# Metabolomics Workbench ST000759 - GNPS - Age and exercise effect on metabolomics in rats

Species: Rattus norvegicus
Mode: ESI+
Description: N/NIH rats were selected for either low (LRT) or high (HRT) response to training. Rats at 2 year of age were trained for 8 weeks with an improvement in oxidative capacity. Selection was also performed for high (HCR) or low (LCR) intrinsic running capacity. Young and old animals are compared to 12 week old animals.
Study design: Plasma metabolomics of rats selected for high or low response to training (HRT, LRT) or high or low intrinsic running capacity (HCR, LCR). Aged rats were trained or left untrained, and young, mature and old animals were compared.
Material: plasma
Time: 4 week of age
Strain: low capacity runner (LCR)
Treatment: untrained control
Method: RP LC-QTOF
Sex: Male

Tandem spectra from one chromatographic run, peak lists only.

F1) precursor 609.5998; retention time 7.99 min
**dominant, 50-100%** 609.592
**major, 20-50%** 591.595
**minor, 5-20%** 88.116, 219.083, 224.142, 310.306

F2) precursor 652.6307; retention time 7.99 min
**dominant, 50-100%** 652.624
**major, 20-50%** 617.554
**minor, 5-20%** 337.271, 355.312, 634.608, 635.386
**trace, 0-5%** 88.112, 184.063, 268.263, 283.260, 413.264, 616.595

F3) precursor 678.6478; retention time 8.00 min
**dominant, 50-100%** 678.647
**minor, 5-20%** 59.064, 580.529, 580.554
**trace, 0-5%** 88.115, 100.110, 660.619, 660.639

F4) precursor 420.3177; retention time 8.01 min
**dominant, 50-100%** 420.321
**minor, 5-20%** 162.949, 313.002, 411.309, 411.324
**trace, 0-5%** 72.091, 88.115, 100.115, 118.922, 149.027, 184.076, 222.024, 238.939, 264.257, 264.274, 294.177, 294.998, 297.001, 301.207, 322.997, 325.031, 325.044, 325.067, 337.219, 385.143, 403.140, 403.228, 403.342

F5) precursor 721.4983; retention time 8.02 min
**dominant, 50-100%** 721.503
**major, 20-50%** 580.534
**trace, 0-5%** 59.063, 100.113, 184.073, 451.228, 579.527, 604.613, 719.240

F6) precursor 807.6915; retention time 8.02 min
**dominant, 50-100%** 807.691
**major, 20-50%** 748.617
**minor, 5-20%** 184.073, 624.629
**trace, 0-5%** 387.289, 388.299, 420.330, 594.608, 600.604, 805.122

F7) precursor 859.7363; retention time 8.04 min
**dominant, 50-100%** 801.683
**major, 20-50%** 859.734
**minor, 5-20%** 184.073

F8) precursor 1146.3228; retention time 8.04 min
**dominant, 50-100%** 1146.328
**minor, 5-20%** 355.073, 371.100, 429.087, 445.118, 823.667, 1111.274
**trace, 0-5%** 221.092, 223.063, 281.051, 297.088, 341.020, 369.120, 503.104, 519.132, 824.673, 1095.239, 1111.304, 1111.337

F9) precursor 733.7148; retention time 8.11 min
**dominant, 50-100%** 733.716
**major, 20-50%** 88.113
**minor, 5-20%** 421.329, 628.599, 646.617
**trace, 0-5%** 133.082, 184.073, 184.082, 262.248, 262.257, 264.260, 309.285, 313.274, 314.279, 341.313, 393.288, 399.327, 400.323, 420.326, 436.272, 547.344, 548.340, 592.570, 634.589, 634.617, 646.652, 716.557, 731.561

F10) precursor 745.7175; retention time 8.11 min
**dominant, 50-100%** 628.602
**major, 20-50%** 646.606, 745.716
**minor, 5-20%** 184.071, 262.252, 264.267, 610.589, 685.455
**trace, 0-5%** 604.548

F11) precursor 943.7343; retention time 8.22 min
**dominant, 50-100%** 413.267
**major, 20-50%** 553.453
**minor, 5-20%** 184.077, 682.655, 837.679, 839.622, 842.673, 883.665, 913.634
**trace, 0-5%** 838.690, 842.637

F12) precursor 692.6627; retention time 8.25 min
**dominant, 50-100%** 692.663
**minor, 5-20%** 59.062, 593.586, 674.661
**trace, 0-5%** 88.113, 184.072, 184.083, 220.145, 310.311, 327.341, 370.357, 413.271, 427.338, 580.359, 598.584, 616.604, 632.523, 657.559, 675.534

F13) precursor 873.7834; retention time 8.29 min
**dominant, 50-100%** 815.700
**minor, 5-20%** 184.073

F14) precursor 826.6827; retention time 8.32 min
**dominant, 50-100%** 815.695, 826.671
**minor, 5-20%** 184.073, 654.612, 778.608
**trace, 0-5%** 436.340

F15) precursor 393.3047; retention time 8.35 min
**dominant, 50-100%** 149.024, 150.027, 151.029
**minor, 5-20%** 71.087, 167.035, 168.037, 169.037, 280.166, 281.166

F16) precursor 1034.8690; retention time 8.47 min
**dominant, 50-100%** 644.595, 1034.868
**major, 20-50%** 1017.809
**minor, 5-20%** 282.278, 413.269, 638.560
**trace, 0-5%** 308.298

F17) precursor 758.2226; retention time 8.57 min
**dominant, 50-100%** 758.220
**minor, 5-20%** 281.051, 341.016, 355.070, 429.086, 503.107
**trace, 0-5%** 147.064, 184.074, 207.032, 221.084, 266.998, 295.102, 326.964, 415.037, 741.200

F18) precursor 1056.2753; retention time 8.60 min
**dominant, 50-100%** 1056.275
**minor, 5-20%** 355.069, 371.101, 429.088, 445.117
**trace, 0-5%** 221.080, 223.063, 267.001, 281.051, 297.078, 341.015, 503.103, 519.139, 838.667

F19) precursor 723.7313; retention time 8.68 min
**dominant, 50-100%** 723.734
**major, 20-50%** 88.114
**minor, 5-20%** 618.618, 636.630
**trace, 0-5%** 264.270, 369.352, 370.357, 663.457, 706.503

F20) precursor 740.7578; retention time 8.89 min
**dominant, 50-100%** 740.758
**minor, 5-20%** 88.113, 89.117, 635.643
**trace, 0-5%** 90.120, 102.131, 264.266, 265.272, 266.282, 282.279, 309.284, 350.342, 467.370, 480.425, 612.888, 633.638, 634.633, 652.651, 653.650, 653.672, 672.629, 674.630, 680.570, 696.589, 696.620, 723.617

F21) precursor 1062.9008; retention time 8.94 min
**dominant, 50-100%** 672.626, 1062.899
**minor, 5-20%** 413.266

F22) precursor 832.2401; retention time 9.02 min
**dominant, 50-100%** 832.242
**major, 20-50%** 355.070
**minor, 5-20%** 281.051
**trace, 0-5%** 207.033, 221.084, 266.999, 341.017, 415.038, 429.087, 503.107, 577.127, 649.522, 773.505, 815.217

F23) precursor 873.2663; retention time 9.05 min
**dominant, 50-100%** 873.266
**minor, 5-20%** 184.076
**trace, 0-5%** 59.063, 86.099, 786.586, 786.609, 813.408, 837.681

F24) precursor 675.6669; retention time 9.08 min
**dominant, 50-100%** 640.628
**major, 20-50%** 360.352
**minor, 5-20%** 675.664

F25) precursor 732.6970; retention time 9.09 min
**dominant, 50-100%** 732.699
**minor, 5-20%** 88.113
**trace, 0-5%** 89.061, 133.085, 177.111, 184.074, 193.014, 367.342, 369.352, 370.354, 371.361, 503.315, 547.327, 547.360, 646.656, 672.535, 696.602, 697.569, 715.524, 715.607

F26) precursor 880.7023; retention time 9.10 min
**dominant, 50-100%** 880.708
**minor, 5-20%** 621.487, 623.502
**trace, 0-5%** 184.072, 337.273, 339.292, 490.386, 545.457, 559.441, 561.448, 569.462, 583.432, 595.472, 625.520, 649.520, 820.561, 863.678, 863.703

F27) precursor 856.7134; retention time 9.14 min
**dominant, 50-100%** 856.707
**minor, 5-20%** 184.073, 597.487, 599.505, 761.507, 773.540, 791.556
**trace, 0-5%** 88.112, 495.396, 545.453, 561.440, 625.517, 673.506, 680.622, 793.617, 796.549, 797.512, 821.577, 821.597, 839.555, 839.616, 839.678

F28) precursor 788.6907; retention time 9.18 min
**dominant, 50-100%** 788.683
**major, 20-50%** 184.073
**minor, 5-20%** 100.113
**trace, 0-5%** 185.075, 770.675, 771.635

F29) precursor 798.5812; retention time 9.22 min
**dominant, 50-100%** 391.284
**minor, 5-20%** 149.023, 167.035, 279.160, 780.732
**trace, 0-5%** 261.150

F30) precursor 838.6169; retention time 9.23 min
**dominant, 50-100%** 778.586, 838.619
**minor, 5-20%** 419.246, 761.508
**trace, 0-5%** 773.546, 791.553

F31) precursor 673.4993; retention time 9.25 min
**dominant, 50-100%** 638.618
**minor, 5-20%** 358.337, 370.361, 656.629
**trace, 0-5%** 369.366

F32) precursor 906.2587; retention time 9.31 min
**dominant, 50-100%** 906.259
**minor, 5-20%** 341.017, 355.070, 429.088
**trace, 0-5%** 207.031, 221.085, 266.998, 281.051, 295.103, 415.037, 503.107, 889.233

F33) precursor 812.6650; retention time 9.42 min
**dominant, 50-100%** 812.664
**minor, 5-20%** 197.081, 467.409, 795.629
**trace, 0-5%** 135.117, 149.133, 163.148, 177.164, 184.073, 203.180, 237.113, 251.126, 263.129, 293.229, 311.238, 539.410, 567.440, 577.425, 595.470, 599.552, 623.502, 777.620

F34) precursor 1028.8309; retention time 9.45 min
**dominant, 50-100%** 1028.826
**minor, 5-20%** 88.113, 946.685, 970.701
**trace, 0-5%** 184.076, 644.490, 773.504, 870.675, 920.653, 943.661, 943.702, 946.703, 946.733, 970.647, 970.669, 970.724, 970.852, 1011.752

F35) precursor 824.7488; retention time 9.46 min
**dominant, 50-100%** 520.509
**major, 20-50%** 824.745
**minor, 5-20%** 264.268, 502.498

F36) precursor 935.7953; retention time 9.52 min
**dominant, 50-100%** 624.507
**major, 20-50%** 623.503, 918.730
**minor, 5-20%** 339.291, 614.485, 616.501, 622.489, 626.526, 648.504
**trace, 0-5%** 625.519

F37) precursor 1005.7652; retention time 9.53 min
**dominant, 50-100%** 945.697, 947.699, 1005.759
**minor, 5-20%** 88.113, 920.665
**trace, 0-5%** 643.469

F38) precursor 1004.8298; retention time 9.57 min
**dominant, 50-100%** 946.696
**major, 20-50%** 922.696
**minor, 5-20%** 88.113, 919.676
**trace, 0-5%** 919.635

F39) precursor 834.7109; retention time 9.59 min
**dominant, 50-100%** 834.712
**major, 20-50%** 184.074, 575.504, 577.520
**minor, 5-20%** 88.115
**trace, 0-5%** 523.478, 537.454, 547.485, 549.480, 551.495, 561.455, 603.542, 817.695

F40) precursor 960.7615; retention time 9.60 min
**dominant, 50-100%** 960.768
**major, 20-50%** 625.520, 649.520
**minor, 5-20%** 623.504, 647.501, 943.739
**trace, 0-5%** 88.114, 339.290, 615.496, 621.482, 639.508

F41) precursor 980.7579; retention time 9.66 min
**dominant, 50-100%** 963.725, 980.764
**minor, 5-20%** 291.231, 655.491, 895.678, 922.702

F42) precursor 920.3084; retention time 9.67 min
**dominant, 50-100%** 920.312
**minor, 5-20%** 221.084, 295.102, 369.125, 903.286
**trace, 0-5%** 147.066, 200.153, 207.031, 281.050, 286.214, 341.009, 355.068, 443.142, 517.154, 596.474, 597.494, 598.481, 598.498, 599.498, 599.526, 600.483, 622.509, 625.518, 902.724, 903.712

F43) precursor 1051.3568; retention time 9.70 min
**dominant, 50-100%** 1051.354
**major, 20-50%** 88.112
**minor, 5-20%** 966.715, 983.766
**trace, 0-5%** 429.089, 1032.980

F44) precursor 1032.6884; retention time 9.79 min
**dominant, 50-100%** 947.712, 1032.689
**minor, 5-20%** 937.564, 950.720, 974.737

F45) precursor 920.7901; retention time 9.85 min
**dominant, 50-100%** 574.491, 598.492, 599.497, 600.507, 601.510, 903.734
**major, 20-50%** 573.484, 575.494, 597.487, 621.481, 623.499, 624.506, 625.510
**minor, 5-20%** 269.225, 311.257, 312.259, 337.274, 339.287, 340.292, 620.474, 622.488, 626.521, 627.523, 647.501, 648.511, 649.509, 885.727, 917.819

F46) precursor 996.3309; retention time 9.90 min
**dominant, 50-100%** 996.326
**major, 20-50%** 650.527, 674.523
**minor, 5-20%** 221.081, 295.099, 369.123, 647.509, 648.498, 649.514, 651.530, 673.513, 675.514, 979.759
**trace, 0-5%** 133.099, 185.131, 207.032, 281.048, 296.103, 297.102, 363.289, 672.514, 673.546, 676.525, 696.491, 697.547, 911.707, 978.760, 994.821

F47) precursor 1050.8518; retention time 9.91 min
**dominant, 50-100%** 1050.863
**minor, 5-20%** 965.700, 1032.970
**trace, 0-5%** 100.112, 184.073, 614.629, 624.504, 900.676, 937.539, 937.564, 937.600, 949.726, 968.693, 983.794, 999.811, 999.840, 1015.850, 1032.905, 1033.005

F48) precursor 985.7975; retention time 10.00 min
**dominant, 50-100%** 985.797
**minor, 5-20%** 900.710, 925.721, 927.729
**trace, 0-5%** 59.063, 88.113, 903.723, 968.778

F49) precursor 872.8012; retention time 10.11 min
**dominant, 50-100%** 575.504, 599.503
**major, 20-50%** 573.488, 601.520, 855.742
**minor, 5-20%** 550.491, 551.498, 577.519

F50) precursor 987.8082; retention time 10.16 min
**dominant, 50-100%** 987.812
**major, 20-50%** 902.723
**minor, 5-20%** 927.740, 929.746
**trace, 0-5%** 59.064, 641.535, 905.748

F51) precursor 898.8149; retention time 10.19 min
**dominant, 50-100%** 599.503, 601.518, 881.759
**minor, 5-20%** 263.238, 576.507, 577.516, 578.524, 579.527, 603.534, 625.513, 863.748
**trace, 0-5%** 339.291, 575.504, 624.507
